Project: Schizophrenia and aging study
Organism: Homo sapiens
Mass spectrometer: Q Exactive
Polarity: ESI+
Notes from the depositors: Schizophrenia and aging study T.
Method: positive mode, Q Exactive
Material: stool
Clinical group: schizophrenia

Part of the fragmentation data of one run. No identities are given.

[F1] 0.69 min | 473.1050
60.0561 5
70.0654 7
72.0811 6
77.0600 6
79.9938 5
86.0965 13
97.0285 6
103.0581 7
111.0443 7
113.0820 8
129.1030 6
130.1091 6
241.8692 6
265.1193 6
267.9710 7
339.3601 9
347.7738 8
473.1042 100

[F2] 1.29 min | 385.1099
55.0323 5
67.9319 6
70.0654 11
70.0950 6
72.0811 6
81.0336 10
86.0966 10
91.8885 10
111.0443 8
121.9167 6
157.0338 7
163.9653 8
182.0820 7
189.7922 6
237.8633 6
278.1038 7
296.7577 7
385.1108 100

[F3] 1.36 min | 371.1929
59.9460 2
60.0560 3
77.0257 2
84.0807 2
88.9563 2
88.9674 2
97.9471 2
100.0756 2
101.0598 3
101.9313 2
113.0821 3
126.0549 3
129.1025 3
130.1088 3
187.1080 3
252.0594 2
254.8550 2
268.1291 4
283.1403 3
353.1823 3
371.1924 100

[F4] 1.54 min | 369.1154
55.0548 4
70.0655 5
83.0494 7
97.0280 4
101.0597 6
111.0441 5
145.1478 5
164.0702 5
170.1726 4
173.0391 5
204.7989 5
339.3288 6
369.1155 100

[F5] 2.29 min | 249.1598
55.0547 1
81.0336 1
81.0699 2
83.0491 1
86.0964 1
87.0441 3
91.0541 1
91.8886 2
101.0598 2
107.0854 3
120.0810 2
125.0596 1
129.0549 1
133.1013 2
139.0872 1
142.0500 1
149.0712 1
161.0596 2
176.0709 2
179.0703 1
181.1571 1
185.1323 1
186.0916 1
189.0547 2
204.1021 2
204.1130 3
205.0868 1
205.0970 2
215.0911 2
231.1124 2
232.0609 1
232.0968 4
233.0442 3
233.0804 2
233.0914 2
249.1597 100

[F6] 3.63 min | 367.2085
81.0700 18
83.0856 12
86.0965 11
93.0698 18
95.0490 16
95.0855 28
97.0649 15
99.0442 19
107.0856 17
109.0648 12
109.1010 15
111.0806 10
119.0857 16
121.1013 14
123.0803 11
125.0963 12
126.0915 16
133.1014 17
135.0808 13
145.1012 16
147.1170 14
149.0597 11
159.1171 15
166.0865 10
171.1169 16
173.1331 12
180.1025 14
183.1176 11
189.0908 14
197.1326 11
207.1011 10
303.1942 11
333.1690 13
349.1991 10
351.2312 12
367.2090 100

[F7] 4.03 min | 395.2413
55.0548 10
67.0545 12
69.0702 12
81.0700 23
91.0543 8
93.0699 12
95.0490 10
95.0855 12
97.0648 11
97.1010 8
99.0440 8
99.0805 7
107.0854 12
109.0651 9
119.0857 7
121.1012 11
125.0964 13
131.0858 12
133.1015 12
135.1171 8
137.0599 12
137.0965 7
145.1011 10
147.1167 10
155.0703 13
155.1068 9
161.1328 9
163.0755 8
217.1219 7
219.1370 8
235.1310 8
341.2105 12
359.2215 12
361.2364 7
377.2304 9
395.2404 100

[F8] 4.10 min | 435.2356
67.0546 13
69.0702 13
81.0699 22
85.0647 12
91.8892 16
93.0699 10
95.0491 8
95.0855 23
97.0647 15
99.0440 7
99.0804 7
105.0700 13
107.0854 7
109.1012 19
117.0701 7
119.0856 15
121.1013 17
123.0806 9
130.1089 9
131.0860 8
133.1013 15
141.0661 15
145.1011 16
147.1170 14
149.1326 8
157.1009 12
159.1169 10
161.1323 8
171.1162 8
183.1170 8
189.1639 7
191.1056 8
199.1485 7
305.1727 10
355.2628 14
435.2353 100

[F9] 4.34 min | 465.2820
81.0700 25
85.0649 10
93.0700 19
95.0855 24
99.0804 14
105.0700 12
107.0855 14
109.1013 12
119.0857 12
121.1013 9
131.0858 8
133.1013 12
135.0808 10
145.1013 21
147.1172 8
149.0598 8
157.1011 8
159.1168 13
161.0961 14
161.1323 9
171.1169 11
173.1327 11
185.1326 10
191.1069 15
199.1487 11
209.1171 9
219.1379 11
221.1535 12
297.1677 10
367.2629 14
377.2475 9
385.2733 9
395.2569 11
413.2678 15
431.2799 12
465.2820 100
